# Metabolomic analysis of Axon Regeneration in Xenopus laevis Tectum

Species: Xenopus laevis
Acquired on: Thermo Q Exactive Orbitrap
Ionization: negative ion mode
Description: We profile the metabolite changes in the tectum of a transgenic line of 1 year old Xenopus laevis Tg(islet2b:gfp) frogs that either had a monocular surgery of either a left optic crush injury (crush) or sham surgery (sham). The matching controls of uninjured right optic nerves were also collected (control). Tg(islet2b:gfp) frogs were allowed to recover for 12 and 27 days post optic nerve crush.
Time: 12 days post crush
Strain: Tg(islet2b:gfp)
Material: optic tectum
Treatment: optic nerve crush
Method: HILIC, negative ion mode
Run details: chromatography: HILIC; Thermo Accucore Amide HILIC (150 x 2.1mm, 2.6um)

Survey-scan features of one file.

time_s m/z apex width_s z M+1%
3 136.8621 2.7e5 4 - -
3 223.7981 2.2e5 4 - -
3 221.8004 1.7e5 4 - -
6 112.9844 1.1e6 3 - -
6 178.9766 1.6e5 3 - -
7 132.8668 2.5e6 6 - -
7 134.8642 2.0e6 4 - -
7 223.7982 4.3e5 4 - -
7 221.8002 3.7e5 3 - -
7 160.8412 2.2e5 3 - -
7 225.7955 2.1e5 4 - -
8 136.8620 6.0e5 10 - -
8 212.9788 1.6e5 5 - -
8 157.8711 1.3e5 10 - -
8 80.9736 1.1e5 5 - -
8 138.8591 1.1e5 8 - -
9 132.8668 2.3e6 6 - -
9 134.8643 3.0e5 6 - -
9 136.8610 1.5e5 15 - -
11 134.8645 1.6e6 5 - -
11 91.0024 9.1e5 4 - -
11 155.8733 4.1e5 7 - -
12 160.8412 5.5e5 12 - -
12 162.8383 5.2e5 13 - -
12 157.8714 1.6e5 9 - -
12 164.8353 1.6e5 9 - -
13 132.8668 1.9e6 9 - -
15 80.9736 2.0e5 5 - -
16 112.9844 2.1e6 8 1 2
16 91.0024 1.6e6 9 - -
20 158.9902 1.6e5 12 - -
22 91.0024 1.5e6 4 1 0
22 80.9736 2.2e5 8 - -
24 91.0024 1.5e6 4 - -
27 91.0024 3.2e6 7 1 2
27 186.1030 1.5e5 9 - -
28 112.9844 3.0e6 5 - -
28 91.0024 1.5e6 7 1 5
28 134.8639 6.3e5 4 - -
28 386.0748 1.1e5 14 - -
29 212.9788 3.4e5 16 1 4
30 91.0024 2.0e6 7 - -
32 172.0872 8.4e6 8 1 10
32 197.8074 4.3e6 12 1 2
32 195.8103 3.3e6 10 1 2
32 112.9844 3.1e6 6 1 2
32 208.0642 1.6e6 9 1 11
32 286.0811 1.3e6 9 1 12
32 218.0932 1.2e6 4 1 12
32 134.8639 8.4e5 5 - -
32 160.8412 7.4e5 5 - -
32 162.8382 7.2e5 5 1 3
32 155.8733 5.4e5 9 1 1
32 235.0835 4.8e5 5 1 10
32 165.0004 4.7e5 30 1 3
32 201.8015 4.0e5 12 1 3
32 139.0010 2.6e5 30 1 2
32 158.9902 2.4e5 6 1 3
32 193.8150 2.0e5 12 - -
32 214.1346 1.9e5 9 1 12
32 381.1603 1.8e5 5 1 18
32 186.1030 1.7e5 6 1 11
32 136.8609 1.4e5 9 - -
32 391.1892 1.3e5 5 1 18
32 82.9706 1.3e5 14 - -
32 200.1188 1.3e5 5 - -
32 205.8392 1.3e5 4 - -
32 207.8363 1.2e5 4 - -
32 164.0040 1.1e5 9 1 4
33 257.8193 1.2e5 4 - -
33 255.8222 1.2e5 5 - -
37 91.0024 1.3e6 8 - -
37 80.9736 1.8e5 5 - -
37 158.9902 1.7e5 6 - -
38 134.8643 4.2e5 5 - -
39 134.8649 2.2e5 3 - -
42 265.1480 1.4e5 5 1 12
43 187.0413 1.4e5 3 1 6
43 148.0064 1.2e5 5 1 4
44 134.8643 2.2e6 4 - -
44 190.9280 4.3e5 3 - -
44 80.9736 1.9e5 5 - -
44 92.0058 1.3e5 4 - -
44 170.8702 1.2e5 4 - -
44 180.8991 1.2e5 5 - -
45 136.8620 4.6e5 7 - -
45 223.7982 2.7e5 5 - -
45 221.8003 2.5e5 4 - -
45 218.0932 1.8e5 7 1 10
45 225.7956 1.4e5 7 - -
45 164.8353 1.3e5 5 - -
45 235.0836 1.1e5 5 1 10
46 172.0872 1.7e6 6 1 10
46 112.9844 1.6e6 7 - -
46 160.8412 4.4e5 4 - -
46 162.8382 4.1e5 4 - -
46 208.0643 2.3e5 7 1 10
46 212.9788 1.2e5 4 - -
46 158.9902 1.2e5 5 - -
46 139.0010 1.1e5 7 1 2
48 112.9844 7.3e5 3 - -
49 91.0024 9.7e5 8 - -
49 157.8713 2.7e5 6 - -
49 190.9278 2.4e5 4 - -
49 221.8002 1.4e5 4 - -
49 159.8685 1.3e5 7 - -
49 157.8703 1.2e5 6 - -
49 136.8609 1.1e5 12 - -
50 162.8382 7.9e5 9 1 2
52 155.8732 4.2e5 5 - -
52 178.8797 2.1e5 12 - -
53 91.0024 1.7e6 6 - -
53 160.8413 1.2e6 4 - -
53 189.8575 1.5e5 5 - -
54 136.8621 1.4e5 4 - -
55 91.0024 1.3e6 5 1 0
56 112.9844 1.6e6 5 - -
56 91.0024 1.0e6 3 1 0
56 155.8733 5.9e5 5 - -
56 157.8714 1.8e5 9 - -
57 160.8412 1.1e6 5 1 3
57 190.9279 1.6e5 4 1 3
57 224.8032 1.1e5 5 - -
64 134.8646 8.5e5 4 - -
64 190.9280 2.0e5 4 - -
65 91.0024 9.3e5 4 - -
65 160.8412 8.0e5 10 - -
65 162.8382 7.9e5 9 - -
68 221.8002 1.6e5 7 - -
69 160.8412 1.9e6 4 1 3
69 91.0024 1.5e6 6 - -
69 155.8733 8.7e5 6 1 1
69 134.8639 8.1e5 8 - -
69 164.8353 6.0e5 4 1 2
69 136.8620 4.8e5 6 - -
69 158.9902 4.0e5 4 - -
69 190.9279 2.6e5 4 - -
69 165.0004 2.5e5 7 - -
69 136.8610 1.5e5 7 - -
69 224.8032 1.4e5 7 - -
69 158.8459 1.3e5 4 - -
69 170.8701 1.2e5 4 - -
69 178.8798 1.2e5 10 - -
69 180.8990 1.1e5 3 - -
69 159.8686 1.1e5 6 - -
71 91.0024 3.8e5 4 - -
72 112.9844 3.0e6 7 - -
72 197.8074 2.3e6 9 1 2
72 187.8604 1.9e6 6 - -
72 91.0024 1.8e6 9 - -
72 195.8103 1.7e6 9 1 3
72 189.8575 1.1e6 6 - -
72 162.8382 7.6e5 4 - -
72 165.0004 2.3e5 9 - -
72 201.8016 2.3e5 9 1 3
72 191.8546 1.7e5 9 1 3
72 185.8651 1.2e5 6 - -
72 193.8151 1.1e5 10 - -
73 134.8651 1.4e5 6 - -
75 91.0024 1.6e6 5 1 3
75 134.8645 5.6e5 7 - -
75 221.8003 2.2e5 6 - -
78 112.9844 3.8e6 5 - -
78 214.8796 2.6e6 4 1 0
78 132.8668 1.7e6 10 - -
78 241.8988 1.4e6 4 1 0
78 286.0811 1.4e6 4 1 13
78 235.0835 6.7e5 4 1 9
78 155.8733 6.7e5 4 - -
78 134.8639 6.6e5 7 - -
78 223.7982 3.0e5 6 1 26
78 221.8002 2.8e5 9 - -
78 157.8715 2.3e5 10 - -
78 212.8843 1.6e5 4 - -
78 218.0932 1.3e5 4 1 13
78 185.8651 1.2e5 4 - -
78 186.8970 1.1e5 4 - -
79 80.9736 1.3e5 4 - -
82 160.8412 2.2e5 6 - -
89 132.8668 5.6e5 8 - -
89 91.0024 3.8e5 12 - -
89 221.8002 2.3e5 5 - -
89 225.7955 1.3e5 5 - -
90 223.7981 2.7e5 5 - -
90 136.8621 1.6e5 7 - -
93 187.8604 4.5e5 4 - -
93 189.8575 2.8e5 4 - -
93 160.8412 2.4e5 4 1 3
93 165.0004 1.6e5 6 - -
95 80.9736 1.1e5 5 - -
98 134.8640 3.5e5 5 - -
98 80.9736 1.6e5 7 - -
99 112.9844 2.0e6 4 - -
99 214.8796 2.3e5 6 - -
99 223.7982 2.2e5 5 1 10
99 221.8003 2.1e5 5 - -
100 197.8074 1.6e6 5 1 2
100 195.8103 1.2e6 5 1 2
100 172.0872 1.2e6 8 1 10
100 91.0024 7.8e5 5 1 9
100 286.0811 5.7e5 7 1 12
100 134.8642 4.1e5 4 - -
100 187.8604 3.8e5 5 1 3
100 235.0835 2.6e5 5 1 10
100 160.8412 2.3e5 5 1 2
100 155.8733 2.2e5 5 - -
100 136.8621 2.0e5 6 - -
100 165.0004 1.7e5 5 1 3
100 201.8016 1.6e5 5 1 2
100 218.0932 1.4e5 7 1 14
100 212.9788 1.2e5 5 - -
101 112.9844 2.4e6 5 - -
101 134.8649 2.2e5 5 - -
106 112.9844 2.2e6 6 - -
106 132.8668 5.3e5 4 - -
106 134.8638 2.6e5 4 - -
109 134.8642 2.0e6 7 - -
109 190.9280 3.2e5 4 - -
109 223.7982 3.2e5 4 - -
109 221.8003 2.6e5 6 - -
109 214.8797 2.6e5 7 - -
109 225.7957 1.5e5 4 - -
109 180.8991 1.1e5 7 - -
111 160.8413 1.2e6 4 1 3
111 136.8620 5.2e5 6 - -
111 158.9902 3.0e5 12 1 5
111 136.8610 1.2e5 5 - -
112 187.8605 1.0e6 7 1 3
112 80.9736 2.5e5 6 1 1
113 197.8074 6.7e6 8 1 2
113 172.0872 5.4e6 12 1 10
113 195.8104 5.2e6 8 1 2
113 112.9844 4.5e6 8 1 2
113 91.0024 3.9e6 4 1 2
113 286.0811 2.5e6 10 1 13
113 132.8668 2.2e6 4 - -
113 162.8383 1.4e6 8 1 2
113 235.0835 1.3e6 5 1 10
113 241.7578 9.9e5 9 1 2
113 178.8147 9.1e5 10 - -
113 201.8016 6.6e5 8 1 2
113 218.0932 6.6e5 12 1 13
113 208.0643 6.4e5 10 1 10
113 176.8166 6.3e5 10 - -
113 239.7602 5.9e5 9 - -
113 165.0004 5.2e5 10 1 4
113 155.8733 5.0e5 6 1 1
113 134.8648 4.0e5 9 - -
113 193.8151 3.2e5 8 - -
113 139.0010 2.5e5 12 - -
113 180.8127 2.0e5 10 - -
113 212.9788 2.0e5 18 - -
113 180.8119 2.0e5 10 - -
113 245.7524 1.8e5 10 - -
113 205.8393 1.7e5 6 - -
113 206.7889 1.7e5 9 - -
113 207.8364 1.6e5 6 - -
113 204.7911 1.4e5 10 - -
113 164.0041 1.3e5 5 - -
113 255.8222 1.2e5 5 - -
113 257.8193 1.1e5 5 - -
113 186.1031 1.1e5 5 1 12
116 160.8412 5.7e5 6 - -
116 162.8383 5.4e5 6 - -
116 155.8733 2.9e5 5 - -
116 164.8353 1.7e5 6 - -
119 91.0024 2.3e6 7 - -
119 222.7646 2.3e5 9 - -
119 224.7626 1.7e5 10 - -
120 178.9766 1.3e5 9 - -
121 91.0024 6.7e5 4 - -
123 91.0024 2.7e6 7 - -
126 132.8668 7.0e5 3 - -
126 160.8413 4.8e5 3 - -
126 162.8383 4.6e5 6 - -
126 187.8605 3.8e5 5 - -
126 134.8641 3.1e5 4 - -
126 189.8575 2.4e5 6 - -
126 176.8167 1.9e5 7 - -
126 136.8621 1.7e5 3 - -
126 164.8354 1.4e5 3 - -
128 91.0024 1.7e6 4 1 0
128 139.0010 1.4e5 12 1 3
131 172.0872 3.6e6 7 1 10
131 91.0024 3.5e6 4 1 0
131 112.9844 2.8e6 12 - -
131 197.8074 2.3e6 4 1 2
131 195.8104 1.7e6 4 1 2
131 286.0811 1.4e6 7 1 13
131 235.0836 5.4e5 7 1 11
131 218.0932 5.0e5 7 1 12
131 208.0643 4.7e5 7 1 10
131 165.0004 4.2e5 6 1 3
131 241.7578 3.9e5 4 1 2
131 160.8412 3.9e5 4 - -
131 201.8016 2.3e5 4 1 3
131 239.7602 2.2e5 4 1 3
131 80.9736 1.7e5 9 - -
131 134.8639 1.6e5 7 - -
133 91.0024 1.2e6 7 1 0
134 112.9844 2.5e6 4 - -
134 178.9766 1.1e5 8 - -
140 91.0024 6.4e6 5 1 2
140 187.8605 3.0e5 3 - -
140 190.9280 1.9e5 4 - -
140 189.8576 1.8e5 3 - -
142 80.9736 2.1e5 5 - -
143 172.0872 1.1e7 6 1 10
143 112.9844 4.2e6 4 1 2
143 197.8074 3.3e6 6 - -
143 195.8103 2.4e6 6 1 2
143 286.0811 2.3e6 6 - -
143 91.0024 1.8e6 5 - -
143 199.8045 1.5e6 6 1 2
143 218.0932 1.1e6 6 1 12
143 165.0004 4.9e5 6 1 3
143 158.9902 2.7e5 9 - -
143 214.1346 2.4e5 6 1 12
143 241.7578 2.3e5 6 - -
143 139.0010 2.3e5 6 1 2
143 186.1031 2.3e5 4 1 11
143 164.8354 1.9e5 4 - -
143 200.1188 1.8e5 6 1 14
143 193.8151 1.6e5 5 - -
143 178.8148 1.5e5 8 - -
143 243.7552 1.5e5 6 - -
143 239.7602 1.5e5 6 - -
143 176.8167 1.2e5 10 - -
143 134.0462 1.2e5 6 - -
143 155.8733 1.1e5 7 - -
144 162.8385 1.2e5 9 - -
146 91.0024 3.9e6 5 - -
146 112.9844 3.9e6 12 - -
146 208.0643 7.7e5 7 - -
146 160.8412 7.7e5 5 - -
146 162.8383 7.3e5 3 - -
146 235.0835 6.3e5 7 1 11
146 132.8668 6.2e5 6 - -
146 134.8639 3.7e5 6 - -
146 287.0845 3.0e5 7 - -
146 210.0613 2.4e5 7 - -
146 80.9736 2.3e5 9 1 1
146 134.8650 2.3e5 6 - -
146 136.8621 1.7e5 6 - -
146 189.8575 1.4e5 5 - -
148 178.9766 1.1e5 9 1 4
150 91.0025 7.2e6 6 1 2
150 172.0873 4.1e6 4 1 10
150 286.0813 1.7e6 4 1 12
150 132.8669 9.2e5 3 - -
150 160.8414 7.6e5 4 1 3
150 218.0934 7.1e5 4 1 11
150 235.0837 7.0e5 4 1 11
150 134.8642 4.0e5 3 - -
150 187.8606 3.8e5 4 - -
150 190.9281 3.4e5 4 - -
150 136.8622 2.3e5 4 - -
150 164.8355 2.2e5 4 - -
150 134.8649 1.7e5 4 - -
150 139.0011 1.5e5 4 - -
150 178.8149 1.4e5 4 - -
150 180.8992 1.1e5 4 - -
156 91.0024 2.0e6 7 - -
156 197.8074 1.5e6 8 1 2
156 195.8104 1.1e6 8 1 2
156 160.8412 4.2e5 4 - -
156 165.0004 3.6e5 8 1 3
156 80.9736 2.0e5 8 - -
156 139.0010 1.6e5 8 1 2
156 201.8016 1.5e5 8 - -
159 172.0872 9.7e6 7 1 10
159 286.0812 2.0e6 7 1 13
159 218.0932 9.7e5 7 1 12
159 235.0836 5.8e5 7 1 10
159 160.8413 5.7e5 4 - -
159 162.8383 5.2e5 7 - -
159 135.0303 3.3e5 6 - -
159 132.8669 3.0e5 4 - -
159 214.1347 2.1e5 7 - -
159 134.8640 1.9e5 4 - -
159 256.0496 1.8e5 6 1 11
159 200.1189 1.8e5 7 - -
159 164.8354 1.7e5 5 - -
159 190.9280 1.7e5 4 - -
159 187.8605 1.2e5 4 - -
159 134.8651 1.1e5 4 - -
160 112.9844 4.4e6 14 - -
160 91.0024 1.5e6 7 - -
164 172.0873 7.4e6 4 - -
164 286.0813 2.6e6 4 1 12
164 218.0933 1.3e6 4 1 12
164 235.0837 1.2e6 4 1 10
164 132.8669 1.2e6 4 - -
164 160.8414 1.1e6 4 1 3
164 208.0644 9.8e5 4 1 10
164 134.8641 5.8e5 4 - -
164 190.9281 5.5e5 3 1 2
164 158.9903 5.5e5 4 - -
164 165.0005 4.4e5 4 1 3
164 187.8606 4.0e5 5 - -
